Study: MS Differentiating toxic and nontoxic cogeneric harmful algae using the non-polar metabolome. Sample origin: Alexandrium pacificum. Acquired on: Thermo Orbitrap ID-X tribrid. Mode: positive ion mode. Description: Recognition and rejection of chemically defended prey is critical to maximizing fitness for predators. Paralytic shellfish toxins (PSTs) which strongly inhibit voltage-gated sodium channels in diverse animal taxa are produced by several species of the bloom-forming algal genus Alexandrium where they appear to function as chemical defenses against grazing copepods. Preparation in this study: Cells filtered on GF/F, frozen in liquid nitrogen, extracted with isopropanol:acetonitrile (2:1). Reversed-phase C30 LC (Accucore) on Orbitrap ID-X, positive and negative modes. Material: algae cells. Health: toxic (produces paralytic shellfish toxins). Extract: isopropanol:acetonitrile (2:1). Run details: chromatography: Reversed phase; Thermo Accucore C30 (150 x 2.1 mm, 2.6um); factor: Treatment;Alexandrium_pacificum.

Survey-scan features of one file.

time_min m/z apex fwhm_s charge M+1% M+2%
1.55 351.253 8.4e5 4 1 23 -
1.55 628.442 8.3e5 16 1 42 -
1.56 267.172 4.1e6 3 1 13 -
1.56 358.295 2.9e6 4 1 23 -
1.56 412.342 2.3e6 16 - - -
1.56 498.379 1.6e6 27 - - -
1.56 600.411 1.1e6 29 - - -
1.57 468.405 1.5e6 6 1 32 -
1.57 367.284 1.4e6 8 - - -
1.58 454.389 1.9e6 6 1 29 -
1.58 381.300 1.2e6 5 1 39 -
1.59 398.326 4.5e6 8 1 28 -
1.59 426.358 2.6e6 5 1 27 -
1.59 353.269 2.2e6 4 1 17 -
1.59 440.373 2.0e6 5 1 28 -
1.59 484.400 1.4e6 17 - - -
1.59 482.420 7.0e5 7 - - -
1.60 332.331 3.6e6 3 1 24 -
1.60 430.353 1.4e6 14 1 25 -
1.60 411.310 7.8e5 22 1 25 -
1.60 385.295 7.7e5 5 - - -
1.62 456.368 3.1e6 17 1 29 -
1.62 454.353 2.6e6 3 1 31 -
1.62 384.274 2.4e6 3 1 29 -
1.62 316.321 2.3e6 3 - - -
1.62 468.368 2.1e6 4 1 29 -
1.62 514.410 1.4e6 17 1 32 -
1.62 327.253 1.4e6 8 1 22 -
1.62 291.232 1.2e6 7 1 19 -
1.62 369.300 1.2e6 11 1 26 -
1.62 572.416 1.0e6 24 - - -
1.62 367.248 9.4e5 3 - - -
1.62 482.384 8.7e5 18 - - -
1.62 349.237 8.0e5 3 - - -
1.62 614.426 8.0e5 27 - - -
1.62 540.426 8.0e5 13 - - -
1.63 389.230 8.8e5 3 - - -
1.64 295.190 8.5e5 3 - - -
1.64 385.270 7.2e5 3 - - -
1.64 486.355 5.3e6 3 1 28 -
